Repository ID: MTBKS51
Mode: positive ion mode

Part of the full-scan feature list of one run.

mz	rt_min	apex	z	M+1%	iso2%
550.507	17.42	2.0e2	-	-	-
620.591	17.42	1.7e2	-	-	-
608.579	17.43	2.2e2	-	-	-
593.526	17.43	1.9e2	-	-	-
648.606	17.43	1.7e2	-	-	-
617.524	17.43	1.7e2	-	-	-
587.492	17.43	1.7e2	-	-	-
603.520	17.43	1.6e2	-	-	-
606.560	17.44	2.0e2	-	-	-
491.419	17.44	2.0e2	-	-	-
489.398	17.44	2.2e2	-	-	-
551.495	17.44	1.9e2	-	-	-
454.381	17.45	2.1e2	-	-	-
630.542	17.45	1.9e2	-	-	-
601.498	17.45	1.8e2	-	-	-
469.398	17.45	1.8e2	-	-	-
576.521	17.46	2.0e2	-	-	-
482.411	17.46	2.0e2	-	-	-
816.638	17.46	1.9e2	1	56	-
410.345	17.46	1.7e2	-	-	-
620.582	17.47	1.9e2	-	-	-
451.386	17.47	1.7e2	-	-	-
644.555	17.47	1.7e2	-	-	-
702.545	17.47	1.7e2	-	-	-
608.570	17.48	2.2e2	-	-	-
489.404	17.48	2.0e2	-	-	-
772.607	17.49	2.4e2	1	53	30
498.397	17.49	2.0e2	-	-	-
592.547	17.49	1.9e2	-	-	-
603.511	17.49	1.8e2	-	-	-
548.485	17.49	1.7e2	-	-	-
564.522	17.50	2.0e2	-	-	-
602.522	17.50	1.8e2	-	-	-
600.494	17.50	1.8e2	-	-	-
632.581	17.50	1.7e2	-	-	-
658.519	17.50	1.7e2	-	-	-
615.500	17.50	1.6e2	-	-	-
622.592	17.50	2.2e2	-	-	-
549.491	17.50	1.9e2	-	-	-
646.589	17.50	1.7e2	-	-	-
686.583	17.50	1.6e2	-	-	-
728.593	17.51	2.8e2	1	55	-
496.443	17.51	1.7e2	-	-	-
523.469	17.51	1.6e2	-	-	-
562.500	17.52	2.0e2	-	-	-
445.325	17.52	1.9e2	-	-	-
758.218	17.52	1.9e2	-	-	-
608.582	17.53	2.1e2	-	-	-
604.544	17.53	2.1e2	-	-	-
535.476	17.53	1.9e2	-	-	-
552.528	17.53	1.8e2	-	-	-
684.566	17.54	3.3e2	1	51	-
634.605	17.54	1.9e2	-	-	-
579.509	17.54	1.9e2	-	-	-
684.199	17.55	6.4e2	1	71	56
640.537	17.55	2.8e2	1	59	-
698.215	17.55	2.1e2	1	63	56
700.591	17.55	1.8e2	-	-	-
547.467	17.55	1.7e2	-	-	-
590.537	17.55	2.1e2	-	-	-
593.521	17.55	2.1e2	-	-	-
572.444	17.55	2.0e2	-	-	-
606.575	17.55	1.8e2	-	-	-
597.501	17.55	1.8e2	-	-	-
533.465	17.55	1.7e2	-	-	-
616.519	17.56	2.3e2	-	-	-
658.541	17.56	2.1e2	-	-	-
553.489	17.56	1.9e2	-	-	-
605.531	17.56	1.7e2	-	-	-
596.507	17.57	2.8e2	-	-	-
580.549	17.57	1.9e2	-	-	-
102.127	17.57	1.9e2	-	-	-
585.488	17.57	1.8e2	-	-	-
526.430	17.57	1.8e2	-	-	-
698.593	17.57	1.7e2	-	-	-
594.579	17.57	1.7e2	-	-	-
601.490	17.58	2.4e2	-	-	-
614.498	17.58	2.2e2	-	-	-
523.476	17.58	1.7e2	-	-	-
146.979	17.60	3.8e2	-	-	-
552.497	17.60	3.0e2	-	-	-
103.956	17.60	2.5e2	-	-	-
513.409	17.60	2.3e2	-	-	-
522.472	17.60	1.9e2	-	-	-
144.978	17.61	5.4e2	-	-	-
557.449	17.61	2.4e2	-	-	-
469.391	17.61	2.1e2	-	-	-
634.592	17.61	1.9e2	-	-	-
566.527	17.61	2.2e2	-	-	-
401.283	17.62	2.3e2	1	27	-
445.318	17.62	2.3e2	-	-	-
508.458	17.62	1.9e2	-	-	-
630.542	17.62	1.8e2	-	-	-
620.579	17.62	1.8e2	-	-	-
357.257	17.63	1.9e2	-	-	-
552.510	17.64	2.3e2	-	-	-
531.433	17.65	2.3e2	-	-	-
594.573	17.66	1.9e2	-	-	-
445.323	17.66	2.2e2	-	-	-
473.369	17.66	1.8e2	-	-	-
602.529	17.66	1.7e2	-	-	-
614.504	17.67	2.4e2	-	-	-
776.230	17.67	1.9e2	-	-	-
618.558	17.67	1.9e2	-	-	-
586.482	17.67	1.9e2	-	-	-
563.488	17.67	1.9e2	-	-	-
556.459	17.67	1.8e2	-	-	-
617.514	17.67	1.8e2	-	-	-
498.400	17.68	1.9e2	-	-	-
557.458	17.68	1.8e2	-	-	-
562.505	17.69	2.0e2	-	-	-
563.498	17.69	2.0e2	-	-	-
583.488	17.69	1.7e2	-	-	-
489.399	17.70	2.3e2	-	-	-
521.466	17.70	2.0e2	-	-	-
565.500	17.70	2.0e2	-	-	-
410.344	17.70	1.9e2	-	-	-
601.505	17.70	1.9e2	-	-	-
600.501	17.70	1.9e2	-	-	-
580.565	17.70	1.8e2	-	-	-
459.346	17.70	1.7e2	-	-	-
519.448	17.71	2.2e2	-	-	-
525.461	17.71	2.1e2	-	-	-
550.505	17.71	2.0e2	-	-	-
700.595	17.71	2.0e2	-	-	-
482.414	17.71	2.0e2	-	-	-
495.447	17.71	1.9e2	-	-	-
449.375	17.71	1.8e2	-	-	-
520.460	17.71	1.7e2	-	-	-
570.467	17.72	2.2e2	-	-	-
505.430	17.72	2.1e2	-	-	-
538.499	17.72	1.9e2	-	-	-
526.426	17.72	1.7e2	-	-	-
556.445	17.72	1.7e2	-	-	-
507.447	17.73	2.3e2	-	-	-
564.521	17.73	1.9e2	-	-	-
542.433	17.73	1.9e2	-	-	-
699.588	17.73	1.8e2	-	-	-
590.546	17.73	1.7e2	-	-	-
447.359	17.73	1.7e2	1	48	-
503.420	17.74	2.4e2	-	-	-
454.377	17.74	2.3e2	-	-	-
465.404	17.74	2.3e2	-	-	-
477.406	17.74	2.1e2	-	-	-
491.423	17.74	2.1e2	-	-	-
501.403	17.74	2.0e2	-	-	-
543.446	17.74	2.0e2	-	-	-
515.421	17.74	1.8e2	-	-	-
523.476	17.74	1.8e2	-	-	-
578.544	17.74	1.8e2	-	-	-
562.513	17.74	1.8e2	-	-	-
592.563	17.74	1.8e2	-	-	-
535.478	17.75	2.0e2	-	-	-
537.494	17.75	1.6e2	-	-	-
517.431	17.76	2.5e2	-	-	-
463.391	17.76	2.3e2	-	-	-
521.458	17.76	2.2e2	-	-	-
533.465	17.76	2.0e2	-	-	-
615.507	17.76	1.9e2	-	-	-
419.328	17.76	1.9e2	-	-	-
481.433	17.76	1.9e2	-	-	-
536.491	17.76	1.8e2	-	-	-
628.535	17.76	1.7e2	-	-	-
571.475	17.77	2.4e2	-	-	-
493.434	17.77	2.2e2	-	-	-
585.483	17.77	2.0e2	-	-	-
575.496	17.77	2.0e2	-	-	-
597.494	17.77	1.9e2	-	-	-
468.402	17.77	1.9e2	-	-	-
524.483	17.77	1.8e2	-	-	-
485.379	17.77	1.8e2	-	-	-
499.400	17.77	1.7e2	-	-	-
599.506	17.77	1.7e2	-	-	-
467.420	17.77	1.7e2	-	-	-
529.427	17.77	2.5e2	-	-	-
509.463	17.77	2.3e2	-	-	-
700.554	17.77	2.2e2	-	-	-
479.420	17.77	2.2e2	-	-	-
545.464	17.77	2.0e2	-	-	-
498.396	17.77	1.9e2	-	-	-
459.352	17.77	1.8e2	-	-	-
569.470	17.77	1.7e2	-	-	-
475.391	17.78	2.5e2	-	-	-
528.415	17.78	2.4e2	-	-	-
505.436	17.78	2.2e2	-	-	-
527.845	17.78	2.1e2	-	-	-
487.383	17.78	2.0e2	-	-	-
601.497	17.78	1.8e2	-	-	-
486.818	17.79	3.9e2	-	-	-
488.820	17.80	3.2e2	-	-	-
293.846	17.81	8.6e2	-	-	-
336.869	17.81	8.3e2	-	-	-
338.868	17.81	8.3e2	-	-	-
100.508	17.81	6.2e2	-	-	-
449.787	17.81	5.4e2	-	-	-
140.994	17.81	5.0e2	-	-	-
467.796	17.81	4.1e2	1	27	-
111.522	17.81	2.7e2	-	-	-
111.016	17.82	7.6e2	-	-	-
102.507	17.82	7.4e2	-	-	-
190.977	17.82	6.9e2	-	-	-
139.923	17.82	6.5e2	-	-	-
103.506	17.82	5.1e2	-	-	-
192.975	17.82	4.9e2	-	-	-
340.868	17.82	4.9e2	-	-	-
112.016	17.82	4.1e2	-	-	-
152.951	17.82	3.5e2	-	-	-
104.506	17.82	3.3e2	-	-	-
194.976	17.82	3.3e2	-	-	-
107.961	17.82	3.2e2	-	-	-
130.962	17.82	3.0e2	-	-	-
287.852	17.82	2.7e2	-	-	-
312.886	17.82	1.9e2	-	-	-
141.920	17.83	7.5e2	-	-	-
180.949	17.83	7.1e2	-	-	-
143.920	17.83	5.8e2	-	-	-
184.947	17.83	4.8e2	-	-	-
145.921	17.83	2.3e2	-	-	-
183.957	17.83	1.8e2	-	-	-
223.986	17.83	2.3e2	-	-	-
172.953	17.84	6.3e2	-	-	-
131.929	17.84	3.6e2	-	-	-
133.928	17.84	1.8e2	-	-	-
144.982	17.85	2.8e2	-	-	-
149.952	17.89	4.1e2	1	6	60
110.017	17.90	3.7e2	-	-	-
153.951	17.90	1.9e2	-	-	-
158.958	17.91	7.1e2	-	-	-
128.951	17.91	2.7e2	-	-	-
111.976	17.93	2.0e2	-	-	-
182.981	17.94	4.7e2	1	13	-
154.988	17.94	4.2e2	-	-	-
130.965	17.94	3.7e2	-	-	-
295.881	17.94	2.1e2	-	-	-
141.953	17.97	8.7e2	-	-	-
287.884	18.00	2.9e2	-	-	-
113.958	18.01	8.2e2	-	-	-
139.966	18.03	1.8e2	-	-	-
258.881	18.04	3.3e2	1	30	-
246.861	18.07	2.8e2	-	-	-
